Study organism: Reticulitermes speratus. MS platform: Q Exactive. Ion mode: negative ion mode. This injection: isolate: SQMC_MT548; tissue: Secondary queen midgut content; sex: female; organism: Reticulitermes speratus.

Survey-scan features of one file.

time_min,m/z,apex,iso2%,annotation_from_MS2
8.73,433.8708,5.6e4,-,
8.97,595.2878,6.9e4,-,
9.25,352.8533,4.4e5,-,
9.25,421.2260,7.2e4,-,
9.25,482.8106,6.5e4,-,
9.25,356.8304,6.3e4,-,
9.25,469.7801,4.8e4,-,
9.25,500.7831,4.4e4,-,
9.25,498.7835,4.4e4,-,
9.25,424.8175,4.1e4,-,
9.48,350.8577,4.3e4,-,
9.81,248.9092,5.8e4,-,
9.96,297.2432,9.5e4,-,
10.03,325.1839,1.2e6,6,
10.03,393.1713,1.2e5,-,
10.05,293.1790,2.5e6,4,
10.05,361.1662,2.4e5,-,
10.05,377.1396,5.3e4,-,
10.05,423.1365,5.2e4,-,
10.08,378.1562,6.5e4,-,
10.18,306.9373,1.2e5,-,
10.64,666.0592,4.7e4,-,
10.69,325.1839,4.9e5,5,
10.69,393.1716,4.4e4,-,
11.18,476.2773,5.6e4,-,
11.39,336.8586,1.4e5,-,
11.39,466.8162,4.5e4,-,
11.53,698.9102,6.7e4,-,
11.55,241.8917,5.0e4,-,
11.57,792.8962,5.4e4,-,
11.92,349.2050,3.2e5,-,
11.96,337.2053,1.2e5,-,
11.98,476.2775,5.0e4,-,
11.98,528.2725,4.3e4,-,
12.03,469.7797,5.9e4,-,
12.03,335.8616,5.6e4,-,
12.03,529.8006,4.7e4,-,
12.13,339.1994,8.8e5,5,
12.15,407.1867,8.3e4,-,
12.24,504.2725,2.1e5,-,
12.57,597.3040,4.6e4,-,
12.68,479.1662,4.8e4,-,
12.85,381.2312,4.2e4,-,
12.87,339.1994,3.0e5,-,
13.60,540.3296,4.1e4,-,
13.62,566.3455,1.9e5,-,
14.13,478.2930,3.6e5,-,
14.13,546.2805,4.7e4,-,
14.46,321.2102,3.1e5,-,
14.49,303.9133,6.9e4,-,
14.55,566.3454,1.6e5,-,LPC 18:1; C26H52NO7P [M+HCOO]-
14.68,341.1140,8.6e4,-,
14.88,473.2818,7.9e4,-,
14.99,546.2807,5.6e4,-,
15.01,478.2931,4.1e5,5,LPE 18:1; C23H46NO7P [M-H]-
15.17,506.2877,2.8e5,5,
15.63,366.9043,4.1e4,-,
16.03,336.8584,4.5e4,-,
16.54,469.7800,5.8e4,-,
16.54,356.8303,5.6e4,-,
16.54,436.8149,5.1e4,-,
16.54,660.7080,4.9e4,-,
16.54,482.8110,4.4e4,-,
16.54,350.8580,4.1e4,-,
16.60,336.8584,5.4e4,-,
16.76,489.2768,8.3e4,-,
17.52,336.8585,6.5e4,-,
17.52,472.8343,4.4e4,-,
17.78,585.3403,4.3e4,-,
18.17,632.3927,4.4e4,-,
18.59,480.3089,9.0e4,-,
18.59,500.2074,6.7e4,-,
18.91,336.8584,1.1e5,-,
18.91,472.8341,7.1e4,-,
18.91,335.8616,5.2e4,-,
19.17,348.8590,4.1e4,-,
19.20,336.8585,1.8e5,-,
19.20,307.8558,1.6e5,-,
19.20,335.8618,8.1e4,-,
19.20,375.8433,5.5e4,-,
19.20,488.8077,5.4e4,-,
19.20,404.8465,4.2e4,-,
19.20,349.8672,4.2e4,-,
19.26,452.3740,4.2e4,-,
19.45,336.8585,5.8e4,-,
19.79,433.1610,5.4e4,-,
20.33,464.3137,7.3e4,-,
22.16,410.1762,4.7e4,-,
22.29,372.9013,4.7e4,-,
22.31,257.9190,4.2e4,-,
22.34,929.3575,2.4e5,17,
22.34,946.3476,8.3e4,-,
22.34,919.3286,6.2e4,46,
23.99,304.9141,1.6e5,-,
24.83,288.9364,6.5e4,-,
25.72,412.1918,4.5e4,-,
25.91,366.9052,5.5e4,-,
25.91,361.8895,4.2e4,-,
26.30,508.4362,1.0e5,-,
26.59,352.8534,3.6e5,-,
26.59,366.9051,9.1e4,-,
26.59,469.7801,7.5e4,-,
26.59,436.8145,7.3e4,-,
26.59,350.8577,4.8e4,-,
26.62,420.8406,1.1e5,-,
26.62,356.8305,6.5e4,-,
26.62,239.9490,6.4e4,-,
26.62,416.8459,5.8e4,-,
26.62,367.9061,5.3e4,-,
26.62,348.8589,5.1e4,-,
26.62,504.8025,4.3e4,-,
27.00,529.2680,1.7e5,12,
27.25,310.9311,8.2e4,-,
27.33,320.8860,1.4e5,-,
27.33,307.8560,8.2e4,-,
27.33,472.8344,4.9e4,-,
27.90,242.9433,1.7e5,-,
27.95,564.3437,4.8e4,-,
28.23,320.8861,2.1e5,-,
28.23,307.8558,1.6e5,-,
28.23,258.9166,1.1e5,-,
28.23,326.9043,1.0e5,-,
28.23,472.8336,1.0e5,-,
28.23,488.8077,9.0e4,-,
28.23,394.8914,8.7e4,-,
28.23,335.8618,8.4e4,-,
28.23,388.8738,6.5e4,-,
28.23,404.8463,6.3e4,-,
28.23,342.8775,6.2e4,-,
28.23,556.7947,5.0e4,-,
28.23,338.8585,4.7e4,-,
28.23,426.8384,4.7e4,-,
28.23,334.8637,4.2e4,-,
28.36,332.9218,5.3e4,-,
28.47,455.8623,5.2e4,-,
28.54,336.8584,4.1e4,-,
28.62,352.8535,5.1e5,-,
28.62,420.8408,1.9e5,-,
28.62,469.7802,1.4e5,-,
28.62,366.9051,1.2e5,-,
28.62,436.8145,1.0e5,-,
28.62,660.7087,9.1e4,-,
28.62,518.2360,8.6e4,-,
28.62,416.8461,8.2e4,-,
28.62,350.8581,6.2e4,-,
28.62,348.8589,6.2e4,-,
28.62,504.8024,6.0e4,-,
28.62,432.8200,5.2e4,-,
28.62,482.8112,5.1e4,-,
28.62,488.8281,4.7e4,-,
28.62,434.8924,4.5e4,-,
28.81,320.8859,1.4e5,-,
28.81,307.8559,1.1e5,-,
28.81,410.8654,8.8e4,-,
28.81,472.8343,6.0e4,-,
28.81,456.8621,5.2e4,-,
28.81,335.8619,5.2e4,-,
28.81,404.8476,4.4e4,-,
28.96,451.2912,8.6e5,6,
28.96,567.2600,7.5e4,-,
28.99,441.2623,5.0e4,37,
29.35,881.5189,4.2e4,-,
29.38,719.5340,8.7e4,-,
29.43,378.9183,6.0e4,-,
29.51,857.5177,1.6e5,-,
29.67,469.7800,1.0e5,-,
29.67,500.7834,9.6e4,-,
29.67,660.7083,9.1e4,-,
29.67,557.8323,5.4e4,-,
29.78,463.3276,4.9e4,-,
29.93,615.4863,1.6e5,9,
30.10,469.7803,1.2e5,-,
30.10,500.7837,1.2e5,-,
30.10,660.7094,1.0e5,-,
30.10,529.8006,5.2e4,-,
30.24,348.8590,4.9e4,-,
30.24,416.8459,4.4e4,-,
30.24,361.8895,4.1e4,-,
30.27,320.8859,1.7e5,-,
30.27,307.8558,1.5e5,-,
30.27,472.8342,8.2e4,-,
30.27,488.8078,6.8e4,-,
30.27,335.8615,5.8e4,-,
30.34,248.9604,6.4e4,-,
30.60,774.5282,5.5e4,-,
30.63,478.8527,4.5e4,-,
30.75,857.5177,5.0e4,-,
30.75,657.4972,4.8e4,-,
30.80,465.3064,5.1e4,-,
30.91,833.5178,2.5e5,15,
31.03,675.5076,6.8e4,-,
31.09,883.5333,2.8e5,17,
31.11,307.8559,7.8e4,-,
31.18,686.4756,8.3e4,-,
31.21,745.5494,1.7e5,-,
31.24,859.5331,1.3e6,14,
31.28,927.5199,1.0e5,-,
31.28,943.4935,7.3e4,-,
31.28,800.5438,5.8e4,-,
31.39,675.5073,1.1e5,-,
